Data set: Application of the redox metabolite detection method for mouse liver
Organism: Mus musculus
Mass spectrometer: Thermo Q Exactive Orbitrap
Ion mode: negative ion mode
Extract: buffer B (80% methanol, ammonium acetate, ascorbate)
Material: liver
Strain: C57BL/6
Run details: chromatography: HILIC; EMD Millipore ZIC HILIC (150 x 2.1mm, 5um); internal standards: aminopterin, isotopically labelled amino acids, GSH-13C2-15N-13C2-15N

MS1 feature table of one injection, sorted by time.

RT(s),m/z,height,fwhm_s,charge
920,119.035,2.5e4,9,-
920,165.997,2.1e4,14,-
920,94.030,2.1e4,30,-
920,141.056,2.0e4,17,-
920,407.903,2.0e4,9,-
920,179.989,1.9e4,17,-
920,139.015,1.8e4,8,-
922,153.092,2.3e4,94,-
922,144.976,2.2e4,41,-
922,276.932,1.9e4,5,-
922,264.908,1.8e4,5,-
923,234.945,2.2e4,5,-
923,133.066,2.0e4,26,-
925,158.944,2.1e4,24,-
926,96.985,2.0e4,45,-
928,313.931,4.3e4,12,-
928,235.954,3.5e4,11,-
928,197.958,2.0e4,9,-
929,191.020,2.9e4,11,-
929,426.023,2.2e4,9,-
929,297.883,1.9e4,6,-
931,395.969,8.1e4,5,-
931,503.055,7.7e4,3,-
931,346.056,7.2e4,3,-
931,403.121,4.4e4,5,-
931,145.062,2.2e4,12,-
931,118.009,2.0e4,33,-
932,394.851,3.8e4,29,-
932,201.113,2.3e4,65,-
934,96.009,2.6e4,45,-
934,227.072,2.5e4,22,-
934,199.134,2.0e4,14,-
934,164.940,1.9e4,11,-
934,235.905,1.9e4,5,-
935,158.976,1.8e4,9,-
937,93.018,2.7e4,12,-
937,134.973,2.5e4,95,-
937,176.942,2.4e4,50,-
937,126.020,1.9e4,11,-
937,251.947,1.9e4,7,-
